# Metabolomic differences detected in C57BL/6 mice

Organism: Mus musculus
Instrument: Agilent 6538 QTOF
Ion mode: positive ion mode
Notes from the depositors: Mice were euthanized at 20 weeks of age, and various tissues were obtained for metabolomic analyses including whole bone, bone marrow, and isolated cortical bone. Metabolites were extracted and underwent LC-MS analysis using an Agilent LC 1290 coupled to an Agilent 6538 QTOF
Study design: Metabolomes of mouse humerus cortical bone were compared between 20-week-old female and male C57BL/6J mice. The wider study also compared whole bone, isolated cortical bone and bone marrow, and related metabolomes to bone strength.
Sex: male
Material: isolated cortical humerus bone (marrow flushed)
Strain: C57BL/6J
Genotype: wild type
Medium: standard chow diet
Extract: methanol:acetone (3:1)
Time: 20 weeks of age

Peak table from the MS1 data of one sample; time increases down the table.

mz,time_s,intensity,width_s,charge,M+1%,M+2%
1026.813,248,2.3e3,11,-,-,-
676.864,248,2.3e3,20,-,-,-
1028.808,248,2.2e3,20,-,-,-
521.935,248,2.2e3,20,-,-,-
376.201,248,2.1e3,11,-,-,-
1117.843,248,2.1e3,8,-,-,-
268.257,248,2.1e3,19,-,-,-
879.819,248,2.0e3,8,-,-,-
1079.887,248,2.0e3,7,-,-,-
613.836,248,1.6e3,7,-,-,-
629.811,248,1.5e3,14,-,-,-
170.986,249,5.5e3,19,-,-,-
288.174,249,4.7e3,10,-,-,-
684.904,249,4.1e3,10,-,-,-
408.882,249,3.5e3,23,-,-,-
849.864,249,3.4e3,14,-,-,-
571.851,249,3.2e3,22,-,-,-
716.851,249,3.1e3,22,-,-,-
652.406,249,2.5e3,8,-,-,-
718.845,249,2.4e3,19,-,-,-
758.828,249,2.3e3,15,-,-,-
784.837,249,2.2e3,10,-,-,-
611.839,249,1.9e3,18,-,-,-
881.819,249,1.7e3,20,-,-,-
537.906,251,5.3e3,19,-,-,-
266.187,251,3.4e3,14,-,-,-
569.848,251,3.3e3,16,-,-,-
1042.784,251,1.3e3,11,-,-,-
648.343,252,8.7e3,12,2,78,-
640.354,252,8.5e3,12,2,82,-
390.912,252,7.6e3,16,-,-,-
713.326,252,5.6e3,10,1,35,-
392.909,252,3.8e3,20,-,-,-
632.370,252,3.4e3,12,-,-,-
305.957,252,2.9e3,20,-,-,-
311.898,252,2.7e3,14,-,-,-
424.851,252,2.3e3,19,-,-,-
1257.713,252,2.0e3,14,1,99,-
1110.795,252,1.4e3,8,-,-,-
638.367,253,4.2e3,10,2,78,-
623.864,253,2.3e3,15,-,-,-
599.259,253,2.1e3,15,-,-,-
476.869,253,1.5e3,14,-,-,-
114.891,255,6.7e3,11,-,-,-
646.352,255,5.3e3,11,2,50,-
253.945,255,3.8e3,19,-,-,-
402.934,255,2.2e3,18,-,-,-
458.898,255,2.1e3,12,-,-,-
464.840,255,1.9e3,12,-,-,-
716.441,255,1.9e3,7,-,-,-
691.848,255,1.7e3,10,-,-,-
111.088,256,5.2e3,27,-,-,-
422.854,256,3.4e3,18,-,-,-
327.877,256,3.2e3,20,-,-,-
178.154,256,2.1e3,23,-,-,-
637.840,256,2.0e3,12,-,-,-
343.848,256,1.8e3,18,-,-,-
542.854,256,1.8e3,15,-,-,-
610.842,256,1.7e3,15,-,-,-
841.803,256,1.4e3,14,-,-,-
1101.749,256,1.3e3,14,-,-,-
176.159,258,4.2e3,8,-,-,-
384.960,258,3.5e3,11,-,-,-
429.041,258,3.3e3,34,-,-,-
422.861,258,2.9e3,16,-,-,-
724.928,258,2.6e3,12,-,-,-
909.788,258,1.7e3,14,-,-,-
554.880,258,1.7e3,8,-,-,-
612.837,258,1.5e3,12,-,-,-
906.829,258,1.4e3,22,-,-,-
677.361,258,1.3e3,8,-,-,-
547.930,259,5.3e3,23,-,-,-
384.967,259,4.1e3,23,-,-,-
621.867,259,3.0e3,25,-,-,-
168.156,259,3.0e3,14,-,-,-
684.904,259,2.7e3,10,-,-,-
165.971,259,2.4e3,7,-,-,-
1026.821,259,1.9e3,7,-,-,-
580.893,259,1.8e3,14,-,-,-
852.826,259,1.8e3,14,-,-,-
947.815,259,1.7e3,14,1,78,-
933.826,259,1.7e3,11,-,-,-
1014.813,259,1.6e3,10,-,-,-
863.412,259,1.6e3,7,-,-,-
953.878,259,1.5e3,8,-,-,-
859.777,259,1.4e3,12,-,-,-
989.794,259,1.3e3,16,-,-,-
879.815,259,1.3e3,11,-,-,-
727.890,259,1.1e3,11,-,-,-
497.913,260,9.1e3,15,-,-,-
420.012,260,5.8e3,8,-,-,-
579.879,260,5.1e3,16,-,-,-
370.175,260,4.7e3,10,-,-,-
523.040,260,4.6e3,8,-,-,-
710.904,260,4.5e3,18,1,37,-
473.934,260,3.9e3,10,-,-,-
694.925,260,3.5e3,22,-,-,-
699.884,260,3.0e3,14,-,-,-
615.923,260,2.9e3,22,-,-,-
857.895,260,2.4e3,16,-,-,-
